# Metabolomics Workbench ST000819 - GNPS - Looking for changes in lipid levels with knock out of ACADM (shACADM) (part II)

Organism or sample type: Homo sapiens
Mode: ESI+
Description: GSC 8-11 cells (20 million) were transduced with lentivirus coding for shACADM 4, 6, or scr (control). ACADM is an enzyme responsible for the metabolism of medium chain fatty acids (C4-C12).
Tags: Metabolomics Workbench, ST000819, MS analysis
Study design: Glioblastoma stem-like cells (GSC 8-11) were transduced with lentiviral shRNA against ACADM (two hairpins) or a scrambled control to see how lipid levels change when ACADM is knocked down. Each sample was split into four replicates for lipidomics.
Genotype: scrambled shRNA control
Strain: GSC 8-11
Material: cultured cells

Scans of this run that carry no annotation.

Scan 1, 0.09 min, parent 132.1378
ions <- data.frame(mass_to_charge = c(86.0945, 58.0663, 114.1228, 90.0892, 115.0825, 115.1316, 100.1087, 72.0803, 74.0586, 73.0400, 86.1165, 114.0946, 73.0878),
  RelativeIntensity = c(100, 13, 7, 6, 5, 5, 4, 3, 3, 1, 1, 1, 1))

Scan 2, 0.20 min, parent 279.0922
ions <- data.frame(mass_to_charge = c(98.9725, 158.9903, 201.0388, 149.0177, 159.0266, 219.0455, 219.0101, 219.0816, 205.0780, 173.0447, 88.1096, 171.0291, 177.0008, 158.0060, 121.0248, 183.0297, 54.9866, 177.0367),
  RelativeIntensity = c(100, 82, 82, 64, 45, 29, 15, 11, 8, 8, 5, 3, 3, 3, 2, 2, 2, 2))

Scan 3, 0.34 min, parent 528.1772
ions <- data.frame(mass_to_charge = c(353.1041, 309.1153, 160.0365, 174.0513, 261.0780, 510.1531, 263.1104, 112.8914, 128.0477, 392.1142, 367.0817, 217.0543, 278.1041, 249.9777, 335.0930, 369.0806, 320.7039, 177.0938),
  RelativeIntensity = c(100, 40, 23, 14, 9, 8, 6, 4, 4, 4, 4, 4, 3, 3, 3, 3, 3, 2))

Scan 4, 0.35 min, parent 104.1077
ions <- data.frame(mass_to_charge = c(104.1050, 60.0820, 58.0663, 59.0739),
  RelativeIntensity = c(100, 36, 25, 2))

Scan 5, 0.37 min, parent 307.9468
ions <- data.frame(mass_to_charge = c(249.9875, 234.0130, 307.9428, 112.8967, 209.9568, 151.9508, 225.9668, 109.9166, 111.9147, 210.0118, 226.0242, 273.1312, 248.1018, 226.0999, 208.0384, 291.2214, 114.8939, 250.0443),
  RelativeIntensity = c(100, 91, 64, 16, 14, 14, 12, 11, 9, 9, 6, 6, 4, 3, 2, 2, 2, 2))

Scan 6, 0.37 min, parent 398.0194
ions <- data.frame(mass_to_charge = c(234.0140, 249.9857, 316.0168, 398.0210, 300.0067, 218.0422, 112.8950, 321.8909, 300.1205, 323.9234, 241.9970, 315.9720, 300.0457, 151.9499, 267.9736, 234.0435, 299.9846, 323.9089),
  RelativeIntensity = c(100, 55, 43, 38, 23, 13, 10, 9, 9, 9, 8, 8, 7, 6, 5, 5, 5, 5))

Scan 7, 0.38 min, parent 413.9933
ions <- data.frame(mass_to_charge = c(249.9863, 413.9922, 234.0116, 331.9896, 316.0192, 315.9540, 151.9490, 331.9299, 241.9973, 191.9813, 332.0943, 218.0408),
  RelativeIntensity = c(100, 41, 36, 25, 22, 4, 3, 2, 2, 1, 1, 1))

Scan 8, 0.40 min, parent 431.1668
ions <- data.frame(mass_to_charge = c(431.1663, 234.9155, 332.8936, 136.9391, 250.9897, 371.0995, 249.9882, 301.1005, 241.0813, 274.0984, 332.9886, 235.0128),
  RelativeIntensity = c(100, 44, 39, 34, 2, 2, 1, 1, 1, 1, 1, 1))

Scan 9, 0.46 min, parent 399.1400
ions <- data.frame(mass_to_charge = c(399.1411, 136.9401, 300.9458, 218.9417, 316.9199, 234.9160, 269.0788, 202.9650, 301.1051, 317.0543, 180.0527, 317.1164, 381.3109, 339.1316, 199.0710, 299.1610, 235.0435, 139.0150),
  RelativeIntensity = c(100, 63, 55, 44, 36, 15, 7, 4, 4, 3, 3, 3, 2, 2, 2, 2, 2, 2))

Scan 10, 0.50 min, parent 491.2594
ions <- data.frame(mass_to_charge = c(409.1609, 491.2569, 104.1083, 431.1452, 425.1390, 59.0622, 392.9087, 474.4031, 105.1102, 136.9448, 393.0572, 409.2319, 251.1840, 234.9102, 287.1203, 327.2151, 393.1587, 59.0696),
  RelativeIntensity = c(100, 80, 9, 7, 4, 3, 2, 2, 2, 2, 2, 2, 1, 1, 1, 1, 1, 1))

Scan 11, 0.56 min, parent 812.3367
ions <- data.frame(mass_to_charge = c(425.1347, 426.1392),
  RelativeIntensity = c(100, 98))

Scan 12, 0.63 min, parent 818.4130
ions <- data.frame(mass_to_charge = c(415.2101, 432.2371, 818.4047, 387.1785, 404.2089, 119.0856, 281.1393, 135.0818, 397.1971, 295.1189, 453.1727, 267.1232, 426.1196, 147.0666, 105.0713, 404.2487),
  RelativeIntensity = c(100, 56, 39, 26, 18, 10, 6, 3, 3, 2, 2, 2, 1, 1, 1, 1))

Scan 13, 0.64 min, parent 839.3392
ions <- data.frame(mass_to_charge = c(453.1664, 425.1352, 839.3354),
  RelativeIntensity = c(100, 31, 22))

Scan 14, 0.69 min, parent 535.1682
ions <- data.frame(mass_to_charge = c(453.1655, 535.1719, 437.1938, 452.9188, 414.9525, 475.1500),
  RelativeIntensity = c(100, 16, 6, 1, 1, 1))

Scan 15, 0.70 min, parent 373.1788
ions <- data.frame(mass_to_charge = c(373.1757, 59.0634, 271.9402, 356.1057, 356.1805, 356.2507, 88.1130, 338.2709, 313.1938, 291.0741, 263.2363, 355.3000, 299.1635, 175.1098, 356.2944, 355.2242, 354.9290, 338.2441),
  RelativeIntensity = c(100, 50, 10, 9, 6, 5, 4, 4, 2, 2, 2, 2, 2, 2, 2, 2, 2, 1))

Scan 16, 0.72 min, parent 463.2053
ions <- data.frame(mass_to_charge = c(463.2001, 59.0642, 445.3741, 446.2013, 446.1203, 418.2289, 403.1511, 418.2121, 417.3758, 119.0838, 342.0192, 380.9365, 120.0865, 427.2487, 88.1177, 250.1794, 428.2193, 428.3245),
  RelativeIntensity = c(100, 21, 4, 3, 3, 3, 3, 3, 2, 2, 2, 1, 1, 1, 1, 1, 1, 1))

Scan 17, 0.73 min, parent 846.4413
ions <- data.frame(mass_to_charge = c(415.2102, 846.4442, 432.2362, 119.0859, 829.4481, 281.1333, 829.4826, 135.0809, 453.1553, 295.1180, 397.1861, 661.6211, 460.2601, 460.4084),
  RelativeIntensity = c(100, 79, 37, 7, 5, 5, 3, 2, 2, 2, 2, 1, 1, 1))

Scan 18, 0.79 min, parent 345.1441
ions <- data.frame(mass_to_charge = c(345.1458, 328.0801, 289.0833, 189.0299, 262.9804, 310.1966, 216.0262, 98.9838, 328.2038, 181.0191, 154.0764, 328.0217, 152.0640, 327.1581, 284.9473, 224.9922, 327.0680, 104.9907),
  RelativeIntensity = c(100, 81, 46, 35, 9, 5, 5, 5, 4, 4, 3, 3, 3, 3, 3, 3, 3, 3))

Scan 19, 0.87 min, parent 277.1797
ions <- data.frame(mass_to_charge = c(221.1127, 277.1812, 161.0938, 157.0169, 98.9750, 203.1107, 219.1326, 217.0490, 165.0567, 235.1743, 137.0628, 217.0728, 260.1512, 158.0098, 175.1129, 179.1045, 207.0989, 157.0520),
  RelativeIntensity = c(100, 75, 70, 41, 39, 37, 35, 33, 31, 29, 19, 19, 17, 16, 14, 12, 10, 10))

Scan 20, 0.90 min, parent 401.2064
ions <- data.frame(mass_to_charge = c(401.2085, 59.0633, 340.9617, 384.2853, 88.1131, 366.2786, 350.3102, 384.3045, 341.0992, 349.2735, 266.2130, 345.1404, 318.9519, 89.1179, 198.1888, 338.8893, 132.1335, 296.9430),
  RelativeIntensity = c(100, 56, 10, 8, 7, 5, 5, 5, 5, 4, 3, 3, 3, 2, 2, 2, 2, 2))

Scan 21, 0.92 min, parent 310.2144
ions <- data.frame(mass_to_charge = c(293.1758, 292.2354, 237.1103, 250.1744, 229.1225, 219.0965, 250.2209, 275.2076, 217.1053, 175.1127, 166.0983, 191.1024, 187.1338, 185.1249, 101.0624, 225.1909, 223.1053, 149.0256),
  RelativeIntensity = c(100, 28, 16, 10, 8, 7, 6, 6, 5, 4, 4, 4, 4, 4, 3, 3, 3, 3))

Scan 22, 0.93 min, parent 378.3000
ions <- data.frame(mass_to_charge = c(102.1287, 378.2977, 257.9670, 256.9618, 361.1856, 279.0943, 101.1098, 91.0337, 255.9792, 74.0961, 361.2444, 197.0775, 59.0636, 221.0913, 98.9766, 172.9390, 361.2076, 361.2780),
  RelativeIntensity = c(100, 76, 22, 9, 9, 7, 5, 4, 3, 3, 3, 3, 3, 2, 2, 2, 2, 2))

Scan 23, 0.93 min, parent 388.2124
ions <- data.frame(mass_to_charge = c(388.2099, 371.3141, 129.0531, 371.2246, 259.1893, 352.3132, 272.2630, 163.0745, 147.0620, 241.1770, 111.0419, 343.1558, 101.0576, 177.1104, 88.1121, 106.0731, 353.3040, 309.1993),
  RelativeIntensity = c(100, 72, 38, 31, 20, 11, 11, 10, 10, 6, 5, 5, 5, 5, 5, 5, 5, 5))

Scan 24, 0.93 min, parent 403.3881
ions <- data.frame(mass_to_charge = c(132.1379, 403.3867, 272.2556, 334.3066, 335.2251, 350.3110, 386.3265, 368.3060, 59.0660, 214.1767, 86.0996, 320.1525, 317.2808, 368.3276, 385.2796, 273.2607, 385.3184, 333.2723),
  RelativeIntensity = c(100, 83, 16, 15, 10, 10, 8, 8, 7, 6, 5, 5, 5, 4, 4, 3, 3, 3))

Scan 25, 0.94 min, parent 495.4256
ions <- data.frame(mass_to_charge = c(495.4247, 437.3706, 184.0733, 59.0638, 478.2680, 185.0732, 477.3178, 402.3386, 375.1521, 88.1191, 272.2491),
  RelativeIntensity = c(100, 17, 13, 11, 4, 3, 2, 2, 1, 1, 1))

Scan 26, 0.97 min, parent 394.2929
ions <- data.frame(mass_to_charge = c(394.2908, 335.2169, 377.3253, 195.1215, 376.9677, 320.9232, 377.1698, 208.9490, 118.1230, 98.9849, 133.0818, 88.1146, 85.0300, 210.9402, 323.2513, 97.0688, 376.3165, 334.1349),
  RelativeIntensity = c(100, 53, 11, 11, 8, 6, 5, 5, 3, 3, 2, 2, 2, 2, 2, 2, 2, 2))

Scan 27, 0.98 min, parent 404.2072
ions <- data.frame(mass_to_charge = c(387.1780, 404.2050, 105.0704, 121.0654, 267.1219, 147.0668, 281.0970, 369.2552, 132.1368, 133.1422, 93.0715, 69.0410, 129.0544, 369.1650, 283.9810, 369.3073, 59.0664, 88.1144),
  RelativeIntensity = c(100, 31, 24, 19, 16, 7, 7, 6, 5, 4, 3, 3, 3, 3, 3, 3, 2, 2))

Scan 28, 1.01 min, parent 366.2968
ions <- data.frame(mass_to_charge = c(88.1135, 366.2946, 279.0950, 348.2910, 349.2706, 331.2610, 88.0760, 349.1894, 330.3124, 349.2963, 223.1050, 306.1449, 272.2621, 159.0799, 265.1379, 324.1849, 201.0471),
  RelativeIntensity = c(100, 13, 12, 8, 6, 4, 3, 3, 3, 2, 2, 2, 2, 2, 1, 1, 1))

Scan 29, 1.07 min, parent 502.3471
ions <- data.frame(mass_to_charge = c(502.3397, 493.8319, 313.2728, 88.1113, 361.2313, 361.2724, 133.0872, 485.3512, 442.1417, 291.2366, 415.2051, 430.7656, 177.1084, 89.0605, 420.3126, 485.2844, 420.2123, 361.2542),
  RelativeIntensity = c(100, 19, 16, 8, 7, 6, 5, 4, 4, 3, 3, 3, 3, 3, 3, 3, 2, 2))

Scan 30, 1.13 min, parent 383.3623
ions <- data.frame(mass_to_charge = c(301.1405, 88.1133, 325.2848, 59.0633, 308.2596, 331.2721, 322.9943, 147.1189, 366.3055, 296.2163, 157.0966, 325.2225, 347.2787, 283.1906, 253.1982, 57.0741, 81.0692, 211.1462),
  RelativeIntensity = c(100, 9, 7, 6, 5, 5, 5, 4, 4, 3, 3, 3, 2, 2, 2, 2, 2, 2))

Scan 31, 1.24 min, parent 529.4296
ions <- data.frame(mass_to_charge = c(529.4299, 313.2723, 388.2913, 512.2988, 340.2915, 59.0624, 494.2954, 339.2879, 387.2826, 469.2426, 470.1968, 476.2842, 471.3752, 257.2436, 313.3100, 388.2462, 469.2979, 102.0547),
  RelativeIntensity = c(100, 61, 43, 30, 25, 9, 6, 5, 3, 3, 3, 2, 2, 2, 2, 2, 2, 2))

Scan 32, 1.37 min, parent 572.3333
ions <- data.frame(mass_to_charge = c(572.3304, 184.0721, 555.3047, 102.1264, 368.2639, 300.2978, 512.1210, 443.2911, 387.2910, 101.0623, 490.1554),
  RelativeIntensity = c(100, 34, 7, 2, 1, 1, 1, 1, 1, 1, 1))

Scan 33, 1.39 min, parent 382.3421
ions <- data.frame(mass_to_charge = c(382.3415, 59.0642, 365.2776, 88.1130, 347.2264, 365.2544, 211.1907, 149.0226, 365.2029, 364.2802, 281.1091, 365.3384, 347.2513, 102.0943, 102.1257, 281.1577, 167.0352, 135.0821),
  RelativeIntensity = c(100, 41, 12, 6, 6, 5, 5, 4, 4, 3, 2, 2, 2, 2, 2, 2, 1, 1))

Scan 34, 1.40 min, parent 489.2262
ions <- data.frame(mass_to_charge = c(489.2238, 383.1487, 105.0706, 392.3333, 392.3525, 88.1113, 369.1672, 59.0672, 121.0579, 102.1221, 119.0471, 271.0153, 409.3628, 81.0395, 71.0865, 430.2319, 428.9681, 128.0606),
  RelativeIntensity = c(100, 41, 38, 27, 25, 12, 10, 9, 8, 8, 7, 6, 4, 3, 3, 3, 3, 1))

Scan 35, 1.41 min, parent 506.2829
ions <- data.frame(mass_to_charge = c(489.2275, 365.2672, 506.2870, 105.0705, 369.1696, 249.1083, 383.1471, 119.0509, 129.0528, 83.0470, 88.1143, 363.2823, 81.0706, 263.2427, 185.0972),
  RelativeIntensity = c(100, 75, 74, 18, 11, 10, 6, 4, 2, 1, 1, 1, 1, 1, 1))

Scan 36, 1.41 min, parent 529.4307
ions <- data.frame(mass_to_charge = c(529.4318, 388.2909, 313.2704, 512.3043, 494.2900, 59.0648, 340.2865, 387.2849, 511.2885, 102.0537, 471.3774, 244.1929, 339.2870, 486.2267, 340.3013, 520.8712, 230.2525, 476.2950),
  RelativeIntensity = c(100, 70, 21, 18, 11, 9, 7, 6, 6, 4, 4, 4, 2, 2, 2, 2, 2, 2))

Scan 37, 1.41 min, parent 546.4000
ions <- data.frame(mass_to_charge = c(546.3964, 529.3692, 184.0720, 403.2290, 291.2315, 247.2046, 133.0868, 177.1094, 89.0608, 121.0642, 165.0905, 528.3360, 335.2582, 485.3534, 315.1724, 529.2605, 544.6644, 209.1168),
  RelativeIntensity = c(100, 31, 12, 6, 4, 3, 3, 2, 2, 2, 2, 1, 1, 1, 1, 1, 1, 1))

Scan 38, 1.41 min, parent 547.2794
ions <- data.frame(mass_to_charge = c(547.2781, 530.3719, 59.0635, 184.0724, 404.2365, 336.2560, 292.2305, 133.0869, 529.3514, 185.0738, 403.2318, 530.2643, 254.1446, 165.0920, 89.0600, 177.1111, 166.1005, 248.2018),
  RelativeIntensity = c(100, 40, 14, 11, 5, 5, 5, 5, 4, 4, 3, 3, 2, 2, 2, 2, 2, 2))

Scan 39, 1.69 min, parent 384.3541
ions <- data.frame(mass_to_charge = c(384.3500, 352.3196, 59.0632, 335.2936, 334.3077, 88.1135, 349.3077, 317.2812, 366.3353, 367.2762, 367.2512, 367.3679, 326.2876, 135.1162, 95.0867, 299.2738, 121.1022, 367.3265),
  RelativeIntensity = c(100, 24, 19, 16, 5, 3, 2, 2, 2, 2, 2, 2, 2, 2, 1, 1, 1, 1))

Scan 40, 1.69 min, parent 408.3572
ions <- data.frame(mass_to_charge = c(408.3591, 149.0226, 391.2846, 59.0636, 195.1224, 391.3416, 279.1601, 167.0315, 321.1935, 391.2107, 391.3158, 155.0093, 307.1587, 261.1435, 325.1772, 133.0942, 89.0622, 279.1779),
  RelativeIntensity = c(100, 45, 33, 22, 12, 10, 8, 7, 7, 6, 6, 4, 4, 3, 3, 3, 3, 2))

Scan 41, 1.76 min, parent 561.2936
ions <- data.frame(mass_to_charge = c(501.1833, 420.2914, 59.0641, 544.2996, 502.2410, 544.3766, 418.3026, 420.3114, 464.4222, 544.3989, 532.3241, 501.0993, 501.1129, 520.2497, 520.2062, 306.2544, 499.2227, 473.2626),
  RelativeIntensity = c(100, 55, 33, 28, 25, 20, 20, 19, 17, 16, 16, 13, 13, 13, 13, 12, 10, 10))

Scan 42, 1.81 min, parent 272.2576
ions <- data.frame(mass_to_charge = c(254.2491, 272.2589, 255.2324, 237.2175, 219.2125, 255.1609, 100.0789, 69.0731, 57.0746, 67.0616, 237.1827, 88.1141, 98.9780, 255.1932, 135.1146, 167.1395, 143.1079, 213.1849),
  RelativeIntensity = c(100, 96, 37, 20, 12, 8, 6, 5, 4, 4, 4, 4, 4, 4, 3, 3, 3, 3))

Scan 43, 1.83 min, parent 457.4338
ions <- data.frame(mass_to_charge = c(457.4375, 88.1129, 328.2927, 88.0757, 59.0627, 296.2907, 422.2914, 336.3268, 132.1362, 440.2524, 132.1409, 399.2468, 169.0280, 440.2895, 104.0719, 70.0692),
  RelativeIntensity = c(100, 94, 21, 11, 6, 5, 4, 4, 3, 3, 3, 3, 2, 2, 2, 1))

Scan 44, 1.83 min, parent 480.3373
ions <- data.frame(mass_to_charge = c(339.2895, 462.3000, 308.2908, 419.2568, 265.2560, 240.0966, 62.0624, 184.0723, 478.7778, 155.0100, 181.0265, 111.0901, 445.3589, 216.0641, 124.9988, 104.1073, 463.3727, 166.0615),
  RelativeIntensity = c(100, 34, 8, 6, 4, 2, 2, 2, 2, 2, 2, 2, 1, 1, 1, 1, 1, 1))

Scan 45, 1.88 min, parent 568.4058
ions <- data.frame(mass_to_charge = c(510.3537, 568.4069, 184.0732, 492.3442, 104.1077),
  RelativeIntensity = c(100, 15, 11, 8, 3))

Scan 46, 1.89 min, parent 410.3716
ions <- data.frame(mass_to_charge = c(410.3737, 59.0634, 352.3186, 132.1387, 393.2609, 393.3000, 393.1909, 393.3210, 375.2551, 375.2879, 59.0870, 58.9055, 210.1745, 375.3084, 133.0860),
  RelativeIntensity = c(100, 36, 4, 3, 1, 1, 1, 1, 1, 1, 1, 1, 1, 1, 1))

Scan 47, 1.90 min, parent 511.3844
ions <- data.frame(mass_to_charge = c(184.0728, 493.3474, 185.0762, 104.1082, 328.2919, 105.1114, 125.0000, 86.0981, 434.2754, 509.7226, 258.1094, 166.0625, 327.2894, 60.0838, 259.1133, 87.1015),
  RelativeIntensity = c(100, 74, 41, 27, 9, 9, 8, 5, 4, 4, 3, 3, 3, 2, 2, 1))

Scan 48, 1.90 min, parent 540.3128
ions <- data.frame(mass_to_charge = c(482.3574, 540.3171, 532.3417, 532.3220, 104.1086, 473.2534, 341.3044, 505.3490, 523.4064, 327.2019, 523.4369, 202.9985, 125.0023, 89.0600, 473.2770, 184.0713, 336.3305, 327.2989),
  RelativeIntensity = c(100, 37, 15, 13, 8, 8, 6, 3, 3, 3, 2, 2, 2, 2, 1, 1, 1, 1))

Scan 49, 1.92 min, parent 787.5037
ions <- data.frame(mass_to_charge = c(532.3349, 787.5083, 533.3391, 473.2625, 510.3555, 474.2647, 104.1078, 683.2490, 727.2789),
  RelativeIntensity = c(100, 45, 45, 22, 10, 9, 3, 1, 1))

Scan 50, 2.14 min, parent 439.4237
ions <- data.frame(mass_to_charge = c(422.3560, 439.4234, 88.1131, 335.1870, 376.3180, 239.1494, 240.1526, 379.2000, 352.3223, 133.0840, 377.2289, 89.0608, 377.2014, 379.0474, 134.0904, 421.2848, 319.1938, 88.0788),
  RelativeIntensity = c(100, 62, 39, 18, 17, 16, 15, 14, 11, 9, 6, 6, 4, 4, 4, 4, 3, 3))

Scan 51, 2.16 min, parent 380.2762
ions <- data.frame(mass_to_charge = c(380.2769, 250.1771, 222.1460, 221.1745, 193.1433, 378.2617, 266.1723, 334.2710, 238.1409, 81.0203, 164.1044, 178.1207, 192.1361, 94.0267, 206.1514, 150.0878, 136.0716, 220.1665),
  RelativeIntensity = c(100, 47, 35, 34, 25, 18, 17, 16, 10, 9, 6, 6, 5, 5, 5, 5, 3, 2))

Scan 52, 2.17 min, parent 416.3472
ions <- data.frame(mass_to_charge = c(416.3477, 59.0637, 296.1972, 295.1924, 356.2198, 399.2500, 399.3488, 356.2605, 88.1140),
  RelativeIntensity = c(100, 53, 12, 4, 4, 2, 1, 1, 1))

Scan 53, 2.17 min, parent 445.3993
ions <- data.frame(mass_to_charge = c(445.3982, 88.1130, 328.3191, 88.0771, 118.1227, 59.0633, 428.3679, 385.1863, 429.0868, 132.1402, 428.2175, 341.0042, 427.2965, 368.1789, 385.2351, 301.2282, 244.1889, 409.1866),
  RelativeIntensity = c(100, 89, 12, 9, 7, 7, 6, 6, 4, 3, 3, 3, 2, 2, 2, 2, 1, 1))

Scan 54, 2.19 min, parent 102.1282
ions <- data.frame(mass_to_charge = c(102.1290, 60.0482, 60.0842, 58.0684, 74.0990, 84.0827, 72.0842, 61.0687),
  RelativeIntensity = c(100, 57, 15, 10, 8, 3, 2, 1))

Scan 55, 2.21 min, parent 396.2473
ions <- data.frame(mass_to_charge = c(295.1933, 396.2487, 355.2169, 209.1151, 379.2800, 313.2026, 287.2390, 336.2218, 269.2221, 355.2498, 361.3138, 237.1483, 294.2769, 203.1770, 379.3272, 336.1969, 199.1442),
  RelativeIntensity = c(100, 20, 19, 5, 5, 4, 4, 4, 3, 2, 2, 2, 1, 1, 1, 1, 1))

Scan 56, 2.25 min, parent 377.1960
ions <- data.frame(mass_to_charge = c(377.1976, 256.9631, 295.1967, 317.1823, 360.3138, 336.2206, 317.0289, 98.9761, 274.9731, 195.1216, 214.9566, 316.9820, 342.2702, 342.1865, 299.1937, 317.2040, 174.1387, 133.0840),
  RelativeIntensity = c(100, 49, 20, 14, 5, 3, 3, 3, 2, 2, 2, 2, 2, 2, 2, 1, 1, 1))

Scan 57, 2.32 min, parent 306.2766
ions <- data.frame(mass_to_charge = c(289.2690, 107.0740, 219.1729, 81.0713, 135.1182, 88.1151, 227.1985, 288.1959, 113.0608, 121.0989, 223.1175, 95.0866, 191.1464, 271.1911, 271.2531, 137.1332, 57.0712, 71.0841),
  RelativeIntensity = c(100, 25, 20, 13, 13, 12, 12, 10, 9, 8, 7, 7, 7, 7, 5, 5, 5, 5))

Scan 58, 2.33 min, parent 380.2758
ions <- data.frame(mass_to_charge = c(380.2758, 222.1454, 250.1764, 221.1748, 193.1423, 334.2712, 81.0203, 238.1418, 266.1729, 192.1344, 178.1206, 164.1054, 150.0879, 136.0718, 220.1658, 249.1698, 94.0263, 206.1513),
  RelativeIntensity = c(100, 59, 55, 53, 52, 32, 18, 14, 13, 12, 11, 9, 8, 7, 7, 6, 6, 6))

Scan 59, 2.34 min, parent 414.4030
ions <- data.frame(mass_to_charge = c(414.4001, 59.0637, 88.1130, 397.3152, 379.3235, 376.3202, 356.3566, 354.2252, 354.2340, 397.3438, 331.1480, 318.8639, 102.1274, 294.2074, 74.0935, 59.0840, 165.0895, 397.1947),
  RelativeIntensity = c(100, 39, 22, 17, 8, 8, 7, 7, 6, 5, 4, 4, 4, 3, 3, 3, 3, 2))

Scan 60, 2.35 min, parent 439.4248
ions <- data.frame(mass_to_charge = c(439.4247, 88.1142, 422.3558, 352.3191, 239.1454, 321.2085, 59.0628, 88.0759, 421.3235, 421.3843, 352.3326, 239.1592, 240.1530, 422.3311, 377.2003, 133.0850, 421.2612, 398.2241),
  RelativeIntensity = c(100, 77, 12, 11, 10, 5, 4, 4, 4, 4, 4, 4, 4, 3, 3, 3, 3, 2))

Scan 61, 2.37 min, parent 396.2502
ions <- data.frame(mass_to_charge = c(396.2485, 209.1169, 237.1500, 295.1967, 238.1205, 336.1902, 96.9956, 266.1447, 282.1098, 194.0915, 355.2249, 337.2057, 166.0589, 88.1133, 379.2669, 237.1084, 287.2308, 265.1261),
  RelativeIntensity = c(100, 35, 14, 13, 12, 7, 4, 4, 3, 3, 3, 3, 3, 2, 2, 2, 2, 2))

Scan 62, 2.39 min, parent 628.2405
ions <- data.frame(mass_to_charge = c(628.2431, 611.4677, 133.0856, 516.2765, 268.2995, 546.3522, 487.2761, 518.2736, 177.1117, 285.2764, 89.0602, 184.0719, 415.2526, 329.3112, 406.2975, 465.2307, 309.1983, 626.4706),
  RelativeIntensity = c(100, 27, 5, 4, 4, 4, 4, 3, 3, 3, 3, 3, 2, 2, 2, 1, 1, 1))

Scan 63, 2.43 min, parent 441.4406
ions <- data.frame(mass_to_charge = c(321.2098, 441.4379, 88.1131, 381.2319, 354.3347, 383.3127, 88.0780, 424.3285, 381.2775, 381.3180, 322.2054, 319.3011),
  RelativeIntensity = c(100, 90, 56, 22, 8, 5, 5, 2, 1, 1, 1, 1))

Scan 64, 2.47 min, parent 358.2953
ions <- data.frame(mass_to_charge = c(341.0921, 256.9652, 358.2925, 341.1924, 88.1135, 135.1158, 200.1667, 216.1544, 247.0553, 183.1365, 165.1242, 147.1143, 152.0637, 341.2937, 67.0581, 181.1541, 85.0653, 153.1260),
  RelativeIntensity = c(100, 21, 18, 11, 8, 8, 8, 6, 6, 5, 5, 5, 5, 4, 4, 4, 3, 3))

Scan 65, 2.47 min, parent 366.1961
ions <- data.frame(mass_to_charge = c(279.0920, 88.1116, 366.1952, 348.3195, 223.1035, 349.3142, 201.0394, 282.1775, 331.2429, 283.1729, 81.0719, 228.1941, 331.2583, 95.0914, 349.3019, 189.1603, 306.2275, 222.1282),
  RelativeIntensity = c(100, 33, 28, 25, 10, 9, 9, 8, 7, 7, 7, 6, 5, 5, 4, 4, 4, 3))

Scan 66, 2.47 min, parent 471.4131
ions <- data.frame(mass_to_charge = c(88.1140, 118.1257, 118.0814, 88.0758, 436.3161, 100.1121, 388.1999, 59.0694, 83.0835, 59.0613),
  RelativeIntensity = c(100, 23, 10, 8, 6, 5, 4, 2, 2, 2))

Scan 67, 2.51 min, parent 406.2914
ions <- data.frame(mass_to_charge = c(406.2927, 250.1765, 376.3155, 306.2045, 261.2071, 260.1984, 221.1743, 371.2506, 290.2097, 178.1152, 389.3104, 303.2280, 371.2957, 360.2961, 323.1691, 323.2097, 297.0796, 292.1834),
  RelativeIntensity = c(100, 99, 68, 55, 53, 30, 23, 16, 10, 10, 9, 8, 7, 7, 6, 6, 6, 6))

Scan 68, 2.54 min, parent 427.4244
ions <- data.frame(mass_to_charge = c(74.0986, 88.1147, 353.1531, 369.3455, 165.0953, 364.3539, 59.0511, 58.0790),
  RelativeIntensity = c(100, 12, 11, 9, 6, 6, 5, 2))

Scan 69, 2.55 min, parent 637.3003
ions <- data.frame(mass_to_charge = c(637.3032, 581.2419, 525.1787, 393.0830, 337.0229, 469.1144, 575.2819, 184.0750),
  RelativeIntensity = c(100, 47, 12, 4, 3, 2, 1, 1))

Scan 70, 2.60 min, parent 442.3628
ions <- data.frame(mass_to_charge = c(442.3640, 59.0624, 88.1128, 407.2606, 327.2855, 89.1159, 425.3113, 407.3009, 425.2735, 297.2764, 352.3144, 382.2421, 389.3436, 425.3562, 424.3589, 256.2984, 88.0780, 376.3260),
  RelativeIntensity = c(100, 42, 21, 7, 7, 6, 5, 2, 2, 2, 2, 1, 1, 1, 1, 1, 1, 1))

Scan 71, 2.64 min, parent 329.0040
ions <- data.frame(mass_to_charge = c(329.0067, 98.9855, 59.0637, 252.9982, 174.9917, 250.9956, 176.9867, 312.2931, 294.2799, 312.2249, 288.2859, 270.1437, 249.1854, 209.0454, 312.1521, 311.1622, 266.2133, 88.1151),
  RelativeIntensity = c(100, 80, 43, 41, 33, 29, 27, 27, 25, 21, 10, 10, 9, 9, 8, 8, 7, 6))

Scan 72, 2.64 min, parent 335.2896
ions <- data.frame(mass_to_charge = c(335.2920, 149.0207, 256.9612, 276.1923, 256.9900, 59.0625, 251.1756, 279.0638, 98.9756),
  RelativeIntensity = c(100, 5, 4, 2, 2, 1, 1, 1, 1))

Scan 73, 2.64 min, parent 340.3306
ions <- data.frame(mass_to_charge = c(59.0637, 340.3320, 213.1199, 323.1810, 198.1853, 88.1099, 282.2827, 265.2619, 102.0953, 323.2053, 323.2197, 305.2477, 305.2058, 299.1605, 323.2346, 100.1113),
  RelativeIntensity = c(100, 66, 5, 4, 4, 3, 3, 2, 2, 2, 2, 2, 2, 2, 2, 1))

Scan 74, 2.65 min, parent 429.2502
ions <- data.frame(mass_to_charge = c(295.1925, 429.2495, 369.2276, 309.2074, 294.2573, 313.2122, 411.2465, 249.1854, 370.2927, 98.9767, 59.0633),
  RelativeIntensity = c(100, 97, 15, 5, 3, 3, 2, 1, 1, 1, 1))
